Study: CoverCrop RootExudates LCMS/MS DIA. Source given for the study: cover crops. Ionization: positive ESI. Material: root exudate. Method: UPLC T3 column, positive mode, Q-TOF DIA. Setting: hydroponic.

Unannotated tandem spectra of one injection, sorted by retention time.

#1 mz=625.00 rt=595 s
211.112(100%)
196.088(44%)
153.070(23%)
212.115(20%)
168.093(17%)
152.062(13%)
167.085(9%)
193.101(8%)
197.092(7%)
604.415(6%)
165.070(6%)
181.065(6%)
178.078(6%)
589.313(6%)
195.081(5%)
151.054(4%)
211.259(4%)
155.085(4%)

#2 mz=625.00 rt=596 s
211.112(100%)
196.088(57%)
153.070(30%)
168.093(22%)
152.062(17%)
212.116(14%)
167.085(12%)
193.101(11%)
197.092(9%)
181.065(8%)
604.414(8%)
165.070(7%)
178.078(7%)
195.081(6%)
151.054(6%)
155.085(5%)
589.314(5%)
154.074(5%)
169.098(4%)

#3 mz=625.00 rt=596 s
211.112(100%)
196.088(40%)
153.070(25%)
168.093(20%)
152.062(15%)
212.115(13%)
167.085(11%)
193.101(9%)
181.065(7%)
178.078(7%)
165.070(6%)
195.081(6%)
604.414(5%)
197.092(5%)
151.054(5%)
155.085(5%)
154.074(4%)

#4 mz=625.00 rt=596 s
211.112(100%)
196.089(42%)
153.070(21%)
168.093(17%)
212.115(15%)
152.062(14%)
167.085(9%)
193.101(8%)
181.065(6%)
178.078(6%)
165.070(6%)
195.081(5%)
151.054(4%)
197.092(4%)
155.085(4%)

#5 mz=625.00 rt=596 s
211.112(100%)
196.088(42%)
153.070(19%)
168.093(17%)
212.115(15%)
152.062(13%)
167.085(9%)
193.101(8%)
181.065(6%)
165.070(6%)
178.078(6%)
195.081(5%)
197.093(5%)
151.054(4%)

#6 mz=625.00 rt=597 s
211.112(100%)
196.088(45%)
153.070(18%)
168.093(16%)
212.115(16%)
152.062(12%)
167.085(9%)
193.101(8%)
197.092(6%)
181.065(6%)
178.078(6%)
165.070(6%)
195.081(5%)
151.054(4%)

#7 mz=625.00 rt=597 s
211.112(100%)
196.088(45%)
153.070(18%)
212.115(16%)
168.093(15%)
152.062(12%)
167.086(8%)
193.101(8%)
197.092(6%)
181.065(5%)
165.070(5%)
178.078(5%)
195.081(5%)

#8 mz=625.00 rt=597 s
211.112(100%)
196.088(44%)
153.070(17%)
212.116(14%)
168.093(14%)
152.062(11%)
167.086(8%)
193.101(7%)
197.092(5%)
181.065(5%)
178.078(5%)
165.070(5%)
195.081(4%)

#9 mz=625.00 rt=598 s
211.112(100%)
196.088(43%)
153.070(16%)
212.115(14%)
168.093(13%)
152.062(10%)
167.085(7%)
193.101(6%)
197.092(5%)
165.070(4%)
181.065(4%)
178.078(4%)

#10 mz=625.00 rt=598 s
211.112(100%)
196.088(29%)
153.070(15%)
212.115(15%)
168.093(12%)
152.062(9%)
167.085(6%)
193.101(6%)
197.092(5%)
105.070(5%)
165.070(4%)
181.065(4%)

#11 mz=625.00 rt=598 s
211.112(100%)
196.088(26%)
212.115(14%)
153.070(13%)
168.093(10%)
152.062(8%)
105.070(7%)
167.085(5%)
193.101(5%)
133.086(5%)

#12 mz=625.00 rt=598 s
211.112(100%)
196.089(38%)
105.070(24%)
153.070(19%)
212.116(17%)
133.086(16%)
168.093(15%)
371.163(13%)
152.062(12%)
614.334(10%)
592.322(9%)
177.113(9%)
570.309(9%)
371.276(9%)
225.128(8%)
167.086(8%)
193.102(7%)
373.217(7%)
548.296(7%)
614.836(6%)
592.824(6%)
89.060(6%)

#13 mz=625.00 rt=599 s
211.112(100%)
105.070(53%)
133.086(35%)
196.088(35%)
371.163(26%)
177.112(20%)
371.276(17%)
614.335(17%)
225.127(17%)
153.070(17%)
212.116(16%)
373.216(16%)
592.320(15%)
324.326(14%)
89.060(13%)
570.307(13%)
168.093(13%)
548.296(12%)
526.282(11%)
152.062(11%)
504.269(10%)
614.835(10%)

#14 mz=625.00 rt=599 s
105.070(100%)
211.112(83%)
133.086(58%)
371.163(41%)
177.112(32%)
373.217(27%)
526.282(26%)
504.269(26%)
225.128(26%)
324.326(26%)
548.296(26%)
196.089(24%)
371.276(24%)
89.060(22%)
614.335(22%)
570.308(21%)
482.256(20%)
592.321(20%)
365.147(15%)

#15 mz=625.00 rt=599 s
105.070(100%)
133.086(47%)
211.112(37%)
526.282(34%)
371.163(32%)
504.269(30%)
548.294(30%)
177.112(27%)
570.308(24%)
324.326(22%)
373.216(21%)
482.255(21%)
225.127(20%)
526.783(19%)
89.060(18%)
592.321(18%)
504.770(18%)
548.796(17%)
614.334(17%)
570.810(14%)

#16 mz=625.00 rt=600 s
105.070(100%)
526.282(39%)
133.086(37%)
548.294(35%)
504.268(31%)
570.308(29%)
371.162(25%)
211.112(23%)
548.796(22%)
526.783(22%)
177.112(21%)
592.321(20%)
482.256(18%)
504.770(18%)
570.809(18%)
225.127(16%)
373.216(16%)
614.334(15%)
89.060(15%)
324.326(15%)
592.822(13%)

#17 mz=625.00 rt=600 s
105.070(100%)
548.295(39%)
526.282(37%)
570.308(35%)
133.086(29%)
504.269(27%)
592.320(26%)
548.797(24%)
526.784(22%)
570.810(21%)
371.163(19%)
614.335(18%)
177.112(17%)
592.823(16%)
504.770(16%)
482.256(14%)
211.112(14%)
415.303(12%)
89.060(12%)
225.127(12%)
373.216(11%)
614.835(11%)

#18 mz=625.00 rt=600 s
105.070(100%)
548.294(41%)
570.308(39%)
526.281(35%)
592.321(30%)
133.086(25%)
548.797(25%)
570.809(24%)
614.334(23%)
504.268(23%)
526.783(21%)
592.823(20%)
371.163(17%)
177.112(14%)
415.303(14%)
614.835(14%)
504.770(13%)
89.060(11%)
225.127(11%)
482.256(10%)

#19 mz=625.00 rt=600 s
105.070(100%)
570.308(43%)
548.294(40%)
592.321(37%)
526.281(31%)
614.334(29%)
570.810(27%)
548.796(24%)
592.823(24%)
133.086(23%)
614.836(19%)
526.783(17%)
504.269(17%)
415.303(16%)
371.163(14%)
177.112(13%)
89.060(10%)
225.127(10%)
571.311(10%)
504.771(10%)
593.325(9%)

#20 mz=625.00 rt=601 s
105.070(100%)
570.308(45%)
592.321(42%)
548.295(37%)
614.334(36%)
570.810(28%)
592.823(28%)
526.282(25%)
614.836(23%)
548.797(22%)
133.086(22%)
415.303(16%)
526.784(15%)
371.163(13%)
504.269(12%)
177.112(12%)
593.325(11%)
89.060(10%)
571.312(10%)
225.127(10%)
615.338(9%)

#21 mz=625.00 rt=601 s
105.070(100%)
592.321(46%)
570.308(44%)
614.334(42%)
548.295(34%)
592.822(31%)
614.835(28%)
570.810(28%)
133.086(22%)
548.797(20%)
526.282(19%)
415.303(15%)
371.163(14%)
177.112(12%)
526.784(12%)
593.326(11%)
615.338(11%)
89.060(11%)
225.127(10%)
571.311(10%)
504.269(8%)

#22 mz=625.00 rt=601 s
105.070(100%)
614.333(50%)
592.321(49%)
570.308(43%)
614.836(34%)
592.823(32%)
548.295(28%)
570.809(27%)
133.086(22%)
548.797(17%)
371.163(16%)
526.282(14%)
415.303(14%)
615.338(13%)
593.325(13%)
177.112(12%)
89.060(11%)
225.127(10%)
571.311(9%)
526.784(8%)
211.112(8%)
106.073(8%)

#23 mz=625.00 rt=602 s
105.070(100%)
614.334(54%)
592.321(49%)
570.308(37%)
614.836(36%)
592.823(32%)
570.811(23%)
133.086(23%)
548.295(22%)
371.163(19%)
615.338(15%)
548.798(13%)
177.112(13%)
593.325(13%)
459.329(12%)
415.303(12%)
225.128(11%)
89.060(11%)
526.282(10%)
211.112(9%)
571.312(9%)
106.073(8%)

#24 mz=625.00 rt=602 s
105.070(100%)
614.334(57%)
592.320(45%)
614.836(39%)
570.308(32%)
592.823(29%)
371.163(28%)
133.086(27%)
459.329(26%)
570.810(20%)
548.295(17%)
615.337(15%)
177.112(15%)
89.060(13%)
211.112(12%)
225.127(12%)
593.325(12%)
415.303(10%)
548.797(10%)
365.146(9%)
619.402(8%)
278.248(8%)

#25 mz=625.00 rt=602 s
105.070(100%)
614.333(54%)
459.328(47%)
371.162(43%)
592.320(39%)
614.834(35%)
133.086(33%)
592.822(25%)
570.308(25%)
211.112(19%)
177.112(17%)
89.060(16%)
615.335(15%)
570.810(15%)
365.145(14%)
225.127(13%)
278.247(13%)
227.200(13%)
619.400(12%)
548.294(12%)
290.248(11%)
593.324(11%)

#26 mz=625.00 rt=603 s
105.070(100%)
459.328(84%)
371.163(79%)
614.334(50%)
133.086(39%)
592.321(34%)
211.112(33%)
614.836(33%)
365.146(25%)
227.201(24%)
278.247(23%)
177.112(21%)
592.823(20%)
570.308(20%)
89.060(20%)
290.247(19%)
460.332(19%)
619.402(18%)
503.354(18%)
429.318(18%)
615.333(17%)
225.128(15%)

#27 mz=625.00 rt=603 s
371.162(100%)
459.328(95%)
105.070(71%)
503.354(39%)
211.112(38%)
133.086(35%)
365.146(32%)
278.248(31%)
614.333(31%)
227.200(29%)
290.248(25%)
429.318(22%)
460.333(20%)
279.094(19%)
592.321(19%)
201.047(19%)
89.060(18%)
614.836(17%)
372.165(17%)
619.402(17%)
177.112(16%)
615.327(13%)

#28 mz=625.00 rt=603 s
371.163(100%)
459.329(68%)
503.355(57%)
211.112(34%)
105.070(33%)
227.200(31%)
365.145(28%)
278.248(27%)
133.087(25%)
290.248(24%)
429.319(19%)
443.206(18%)
372.166(17%)
473.344(17%)
201.046(17%)
279.094(16%)
460.333(14%)
131.085(13%)
89.060(13%)
504.358(13%)
614.335(13%)
385.293(12%)

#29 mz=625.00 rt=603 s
371.163(100%)
503.355(74%)
459.328(42%)
211.111(32%)
278.248(31%)
365.146(30%)
227.201(29%)
290.248(26%)
133.087(23%)
443.206(23%)
473.344(20%)
105.070(18%)
201.047(18%)
279.093(18%)
372.166(17%)
429.318(17%)
504.357(16%)
131.085(15%)
341.266(14%)
547.382(13%)
299.199(12%)
385.294(12%)

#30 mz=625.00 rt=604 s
371.163(100%)
503.355(80%)
211.112(32%)
443.206(31%)
278.248(30%)
459.329(28%)
365.145(28%)
290.248(26%)
227.201(25%)
547.382(23%)
133.087(22%)
473.344(21%)
504.357(21%)
201.047(20%)
279.094(18%)
372.166(18%)
131.085(18%)
341.266(17%)
429.318(16%)
527.261(13%)
351.194(12%)
385.291(12%)

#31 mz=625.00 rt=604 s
371.163(100%)
503.355(79%)
547.380(36%)
443.207(35%)
211.112(32%)
278.248(29%)
365.146(27%)
290.248(27%)
227.200(24%)
133.087(23%)
473.345(22%)
341.266(21%)
504.357(19%)
201.047(19%)
527.263(18%)
279.094(18%)
131.085(17%)
459.329(17%)
372.167(17%)
429.319(16%)
351.192(15%)
385.293(12%)

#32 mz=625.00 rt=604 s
371.163(100%)
503.355(66%)
547.381(59%)
443.206(37%)
278.248(33%)
211.112(32%)
290.249(29%)
365.146(28%)
473.344(22%)
341.266(22%)
133.087(22%)
227.200(22%)
527.262(22%)
279.094(19%)
201.047(18%)
429.319(17%)
372.166(17%)
504.357(17%)
131.085(15%)
517.371(15%)
548.384(15%)
351.192(13%)

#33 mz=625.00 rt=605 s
371.162(100%)
547.380(71%)
503.354(47%)
443.206(38%)
211.112(36%)
278.248(34%)
365.145(32%)
527.261(29%)
290.248(28%)
133.087(24%)
341.265(23%)
473.344(23%)
279.094(22%)
201.046(20%)
591.405(20%)
429.318(20%)
548.383(19%)
227.200(18%)
517.371(18%)
372.166(16%)
504.355(14%)
297.185(12%)

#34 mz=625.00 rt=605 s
371.163(100%)
547.381(80%)
443.207(40%)
278.248(37%)
211.112(35%)
591.407(33%)
503.355(31%)
290.248(31%)
527.263(30%)
365.146(28%)
133.087(24%)
473.345(23%)
201.047(23%)
429.319(23%)
341.267(23%)
548.385(22%)
279.094(22%)
517.371(20%)
372.166(16%)
227.201(16%)
297.185(13%)
295.169(12%)

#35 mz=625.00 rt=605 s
371.163(100%)
547.382(81%)
591.407(52%)
443.206(41%)
278.248(40%)
527.262(39%)
211.112(38%)
290.248(32%)
365.146(31%)
429.319(26%)
133.087(24%)
341.267(24%)
517.372(23%)
201.047(21%)
503.355(21%)
473.345(21%)
548.384(21%)
279.094(19%)
372.166(16%)
592.410(15%)
227.201(14%)
297.185(13%)

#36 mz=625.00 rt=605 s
371.163(100%)
591.407(64%)
547.381(61%)
527.262(46%)
278.248(39%)
211.112(38%)
443.207(38%)
290.247(31%)
429.318(31%)
365.145(30%)
201.047(25%)
517.371(24%)
133.087(23%)
341.267(22%)
279.094(21%)
473.345(20%)
372.167(18%)
592.410(17%)
561.395(16%)
548.386(15%)
295.170(13%)
297.185(13%)

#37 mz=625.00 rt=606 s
371.163(100%)
591.408(73%)
527.261(53%)
547.382(41%)
211.112(41%)
278.248(39%)
290.248(35%)
443.207(34%)
429.319(33%)
365.145(30%)
133.086(24%)
279.094(24%)
592.410(23%)
201.047(22%)
517.371(21%)
341.267(20%)
473.345(19%)
561.396(19%)
372.167(16%)
528.266(14%)
89.060(12%)
612.386(12%)

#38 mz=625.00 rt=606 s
371.163(100%)
591.407(72%)
527.262(65%)
278.248(39%)
211.112(38%)
429.319(33%)
290.248(32%)
365.146(31%)
443.207(30%)
592.411(28%)
547.381(27%)
133.087(27%)
279.094(25%)
201.046(25%)
561.397(22%)
517.370(22%)
473.346(21%)
341.266(18%)
372.166(17%)
612.386(15%)
605.422(15%)
528.265(15%)

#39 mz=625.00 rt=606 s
371.163(100%)
527.261(69%)
591.406(59%)
211.112(39%)
278.248(38%)
592.412(37%)
290.248(34%)
365.145(31%)
429.319(30%)
443.206(26%)
133.087(26%)
279.095(24%)
473.345(24%)
561.397(22%)
201.046(22%)
517.371(21%)
528.266(19%)
605.424(18%)
547.382(17%)
372.166(16%)
612.385(16%)
341.267(15%)

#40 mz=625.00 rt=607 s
371.163(100%)
527.262(75%)
592.414(57%)
591.408(40%)
278.248(39%)
211.112(37%)
365.146(33%)
290.248(33%)
429.319(29%)
279.094(27%)
201.047(26%)
133.087(26%)
473.344(26%)
561.397(23%)
605.424(21%)
593.418(19%)
443.206(19%)
517.372(18%)
528.265(17%)
612.384(16%)
372.166(16%)
297.186(14%)

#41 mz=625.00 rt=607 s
371.163(100%)
592.414(79%)
527.261(71%)
278.248(37%)
211.111(36%)
290.248(35%)
365.146(32%)
593.417(29%)
473.344(27%)
591.406(27%)
201.047(27%)
279.094(26%)
429.318(24%)
133.086(23%)
561.397(22%)
605.423(22%)
528.266(18%)
517.370(17%)
443.207(16%)
372.166(16%)
612.383(14%)
521.308(12%)

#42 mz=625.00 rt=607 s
371.163(100%)
592.414(92%)
527.262(69%)
278.248(39%)
593.417(38%)
211.112(37%)
290.248(32%)
473.344(32%)
365.145(28%)
133.087(26%)
201.046(25%)
605.423(23%)
429.318(23%)
561.396(22%)
279.094(22%)
517.371(19%)
591.407(17%)
372.167(16%)
528.265(16%)
612.384(12%)
521.309(12%)
295.170(12%)

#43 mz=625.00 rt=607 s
371.163(100%)
592.414(87%)
527.262(63%)
278.248(40%)
211.112(38%)
593.417(37%)
290.248(34%)
365.145(32%)
473.345(31%)
201.047(26%)
133.087(25%)
279.094(24%)
605.422(23%)
429.317(19%)
561.398(19%)
517.370(18%)
528.264(17%)
372.166(16%)
266.248(12%)
297.184(11%)
521.307(11%)
89.060(10%)

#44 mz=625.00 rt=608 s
371.163(100%)
592.414(67%)
527.261(57%)
211.112(44%)
278.248(35%)
365.146(32%)
290.248(31%)
473.344(28%)
593.416(27%)
517.371(23%)
133.087(23%)
605.423(22%)
279.094(21%)
201.047(21%)
429.319(19%)
561.395(19%)
372.165(17%)
528.265(14%)
297.185(12%)
295.170(12%)
266.248(12%)
375.251(11%)

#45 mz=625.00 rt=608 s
371.163(100%)
527.261(56%)
211.112(48%)
592.414(47%)
278.248(37%)
365.146(32%)
290.248(31%)
473.345(29%)
133.088(27%)
517.371(24%)
201.047(23%)
279.094(23%)
605.423(23%)
561.396(19%)
372.166(17%)
429.317(17%)
593.417(16%)
375.251(14%)
419.276(13%)
528.266(13%)
297.185(13%)
295.170(13%)

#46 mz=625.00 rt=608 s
371.163(100%)
527.261(54%)
211.112(53%)
278.248(38%)
290.248(32%)
365.145(30%)
592.415(29%)
133.087(26%)
473.345(25%)
517.371(25%)
201.046(24%)
279.094(23%)
605.423(21%)
561.396(19%)
429.318(17%)
375.251(17%)
372.166(17%)
297.186(14%)
528.267(13%)
279.169(13%)
419.276(13%)
266.248(13%)

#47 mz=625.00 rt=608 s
371.163(100%)
211.112(58%)
527.261(53%)
278.248(42%)
290.248(33%)
365.146(29%)
133.088(28%)
279.094(28%)
201.047(27%)
517.370(26%)
473.344(23%)
561.397(22%)
605.422(20%)
375.250(20%)
592.414(16%)
297.185(15%)
279.169(15%)
372.166(15%)
266.248(14%)
528.266(14%)
429.319(13%)
419.276(13%)

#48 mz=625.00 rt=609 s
371.163(100%)
211.112(66%)
527.261(57%)
278.248(41%)
290.248(35%)
517.371(30%)
279.094(27%)
201.047(27%)
133.087(27%)
365.145(26%)
561.396(24%)
605.423(22%)
473.345(22%)
375.251(21%)
279.167(21%)
242.248(20%)
463.303(18%)
297.186(16%)
372.167(16%)
266.248(15%)
419.277(14%)
528.266(14%)

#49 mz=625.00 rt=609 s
371.163(100%)
211.111(71%)
527.262(58%)
278.248(41%)
290.248(38%)
242.248(34%)
279.166(31%)
365.146(30%)
517.371(30%)
133.087(28%)
201.047(28%)
279.094(28%)
561.397(26%)
375.251(24%)
605.422(24%)
473.344(21%)
463.302(21%)
419.276(18%)
372.167(17%)
266.247(16%)
295.171(15%)
297.185(15%)

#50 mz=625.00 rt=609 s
371.163(100%)
211.112(74%)
527.262(63%)
278.248(50%)
242.249(45%)
279.164(42%)
290.248(41%)
561.397(34%)
517.371(32%)
133.087(30%)
201.047(30%)
463.303(29%)
279.094(28%)
605.423(28%)
365.146(28%)
375.251(27%)
419.276(27%)
473.345(22%)
266.248(19%)
372.167(18%)
507.327(18%)
295.170(16%)

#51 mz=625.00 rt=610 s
371.163(100%)
211.112(74%)
279.164(60%)
527.262(59%)
278.248(55%)
242.248(51%)
290.248(45%)
419.277(39%)
201.047(37%)
561.396(37%)
279.094(34%)
605.424(33%)
133.087(32%)
463.302(32%)
517.372(28%)
365.146(28%)
375.251(27%)
473.344(26%)
507.329(23%)
266.249(21%)
551.354(18%)
372.168(18%)

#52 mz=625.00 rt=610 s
371.163(100%)
279.164(80%)
211.111(77%)
419.276(57%)
527.260(57%)
278.247(56%)
242.248(52%)
290.248(46%)
463.301(42%)
605.423(37%)
561.396(37%)
201.046(35%)
279.093(35%)
133.086(32%)
507.327(30%)
517.370(29%)
365.147(26%)
506.398(26%)
375.250(25%)
473.345(24%)
266.248(22%)
595.381(21%)

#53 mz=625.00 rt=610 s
279.163(100%)
371.163(90%)
419.276(74%)
211.111(73%)
278.248(54%)
527.262(52%)
290.248(47%)
463.301(45%)
201.047(42%)
242.248(39%)
561.396(39%)
605.422(39%)
279.094(38%)
133.087(36%)
507.328(35%)
506.398(27%)
375.250(26%)
517.370(26%)
615.316(22%)
365.146(22%)
551.354(21%)
595.380(21%)

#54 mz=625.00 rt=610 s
279.163(100%)
419.277(77%)
371.163(72%)
211.111(63%)
278.248(49%)
290.248(43%)
527.261(43%)
463.301(41%)
507.328(38%)
201.047(36%)
279.094(36%)
605.422(33%)
561.396(31%)
133.086(29%)
615.315(23%)
294.185(23%)
551.354(22%)
517.370(22%)
506.399(21%)
595.380(21%)
242.248(21%)
295.172(19%)

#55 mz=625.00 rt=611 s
279.163(100%)
419.276(80%)
211.111(61%)
371.163(56%)
527.262(43%)
278.248(43%)
507.327(41%)
290.248(41%)
463.301(39%)
133.087(30%)
201.046(29%)
279.094(28%)
605.422(28%)
615.315(25%)
551.353(25%)
294.186(24%)
561.397(22%)
595.379(19%)
517.371(18%)
280.166(18%)
420.282(17%)
295.169(15%)

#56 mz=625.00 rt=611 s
279.164(100%)
419.278(81%)
211.112(57%)
371.164(42%)
527.263(41%)
278.248(40%)
507.329(38%)
463.303(34%)
133.087(32%)
290.249(31%)
279.094(29%)
201.048(27%)
294.186(25%)
84.960(25%)
89.060(25%)
551.354(23%)
605.424(21%)
98.961(21%)
595.382(18%)
615.316(18%)
280.166(18%)
561.398(17%)

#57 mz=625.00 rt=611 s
279.163(100%)
419.276(86%)
211.111(60%)
527.262(56%)
463.302(47%)
507.327(43%)
371.163(37%)
278.248(36%)
290.249(32%)
551.353(32%)
201.047(27%)
133.087(25%)
279.094(25%)
605.422(23%)
615.315(22%)
595.380(22%)
294.186(21%)
280.167(18%)
561.396(18%)
420.280(17%)
528.265(13%)
285.186(13%)

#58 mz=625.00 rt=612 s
279.163(100%)
419.277(89%)
463.302(65%)
527.262(57%)
211.111(56%)
507.328(46%)
278.247(35%)
551.354(35%)
290.248(33%)
371.163(31%)
201.047(30%)
595.381(30%)
279.094(29%)
133.086(25%)
294.185(22%)
605.422(22%)
615.314(21%)
280.167(19%)
420.279(18%)
464.306(16%)
561.397(16%)
528.266(15%)

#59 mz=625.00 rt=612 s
279.163(100%)
419.277(93%)
463.302(87%)
527.262(65%)
211.111(60%)
507.328(53%)
551.354(46%)
278.248(36%)
595.381(36%)
290.248(34%)
133.087(32%)
371.164(31%)
279.094(28%)
201.047(28%)
532.339(24%)
294.185(23%)
464.306(22%)
615.314(20%)
420.280(20%)
605.422(20%)
467.206(19%)
280.166(18%)

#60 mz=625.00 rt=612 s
463.303(100%)
419.277(77%)
279.164(75%)
211.112(53%)
507.328(49%)
551.355(47%)
527.262(46%)
595.381(40%)
278.248(34%)
532.339(31%)
290.248(29%)
133.086(28%)
467.205(28%)
371.164(26%)
201.047(26%)
279.094(25%)
464.306(25%)
621.283(19%)
605.423(18%)
294.186(17%)
225.092(16%)
420.281(16%)
